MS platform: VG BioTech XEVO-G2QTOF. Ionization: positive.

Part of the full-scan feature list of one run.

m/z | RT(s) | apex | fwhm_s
263.030 | 112 | 1.5e2 | 8
186.957 | 115 | 2.4e2 | 11
129.017 | 115 | 1.5e2 | 8
316.080 | 115 | 1.4e2 | 7
189.042 | 115 | 1.2e2 | 6
143.032 | 115 | 6.0e2 | 8
533.135 | 115 | 4.0e2 | 5
333.118 | 115 | 1.7e2 | 10
130.123 | 115 | 1.7e2 | 4
125.022 | 115 | 1.5e2 | 7
382.083 | 115 | 1.5e2 | 7
171.992 | 115 | 1.3e2 | 7
186.076 | 116 | 7.1e2 | 5
202.180 | 116 | 6.8e2 | 3
128.952 | 116 | 2.1e2 | 16
117.054 | 116 | 2.0e2 | 6
317.068 | 116 | 1.3e2 | 7
186.075 | 117 | 6.8e2 | 8
299.070 | 117 | 5.0e2 | 4
139.038 | 117 | 4.6e2 | 8
130.966 | 117 | 4.3e2 | 12
151.035 | 117 | 3.3e2 | 9
179.083 | 117 | 3.2e2 | 3
348.131 | 117 | 2.7e2 | 4
82.066 | 117 | 2.7e2 | 2
297.100 | 117 | 1.5e2 | 6
267.096 | 117 | 3.5e2 | 4
348.117 | 117 | 1.6e2 | 2
325.133 | 118 | 7.0e2 | 4
230.155 | 118 | 4.9e2 | 7
130.968 | 118 | 3.3e2 | 3
307.079 | 118 | 1.8e2 | 10
154.085 | 118 | 1.2e2 | 11
171.029 | 118 | 1.1e2 | 8
148.060 | 118 | 1.1e2 | 7
129.054 | 118 | 3.9e2 | 4
111.044 | 118 | 2.5e2 | 7
157.054 | 118 | 1.3e2 | 12
242.157 | 118 | 1.3e2 | 9
198.079 | 119 | 6.5e2 | 5
291.084 | 119 | 4.3e2 | 4
170.081 | 119 | 2.8e2 | 4
283.167 | 119 | 2.2e2 | 4
208.047 | 119 | 2.0e2 | 4
97.028 | 119 | 2.0e2 | 8
192.101 | 119 | 2.0e2 | 6
147.066 | 119 | 1.7e2 | 8
123.042 | 119 | 1.2e2 | 11
211.060 | 120 | 6.1e2 | 6
668.192 | 120 | 5.2e2 | 7
216.086 | 120 | 5.1e2 | 3
137.058 | 120 | 4.8e2 | 8
356.111 | 120 | 3.2e2 | 8
337.097 | 120 | 1.8e2 | 7
349.082 | 120 | 1.6e2 | 8
467.057 | 120 | 1.2e2 | 7
313.093 | 121 | 5.2e2 | 6
353.084 | 121 | 3.8e2 | 5
411.072 | 121 | 3.8e2 | 6
337.087 | 121 | 2.7e2 | 6
308.084 | 121 | 2.4e2 | 13
305.065 | 123 | 5.7e2 | 4
163.059 | 123 | 3.6e2 | 7
323.123 | 123 | 2.2e2 | 8
145.049 | 124 | 5.1e2 | 7
127.039 | 124 | 4.8e2 | 6
476.120 | 124 | 3.5e2 | 9
192.065 | 124 | 3.2e2 | 8
85.028 | 124 | 2.5e2 | 8
420.220 | 124 | 2.0e2 | 6
95.048 | 124 | 1.4e2 | 9
148.055 | 124 | 1.2e2 | 9
131.073 | 124 | 1.2e2 | 9
372.141 | 125 | 3.2e2 | 3
119.034 | 125 | 2.7e2 | 6
291.076 | 125 | 2.6e2 | 4
166.086 | 125 | 1.2e2 | 6
225.084 | 126 | 3.8e2 | 5
310.186 | 126 | 2.9e2 | 4
153.054 | 127 | 5.1e2 | 7
209.044 | 127 | 3.9e2 | 3
158.078 | 127 | 2.7e2 | 9
397.184 | 127 | 2.5e2 | 11
149.023 | 127 | 1.8e2 | 3
333.099 | 127 | 1.7e2 | 8
166.048 | 127 | 1.6e2 | 12
109.028 | 127 | 1.6e2 | 13
298.120 | 127 | 1.5e2 | 7
177.056 | 127 | 1.4e2 | 4
85.064 | 127 | 1.4e2 | 11
225.074 | 127 | 3.0e2 | 5
624.160 | 127 | 1.5e2 | 2
113.058 | 127 | 1.4e2 | 11
340.157 | 127 | 1.2e2 | 6
195.067 | 128 | 5.1e2 | 7
200.093 | 128 | 3.9e2 | 3
281.111 | 128 | 3.1e2 | 6
476.128 | 128 | 1.9e2 | 7
203.079 | 128 | 1.9e2 | 6
153.128 | 128 | 1.4e2 | 17
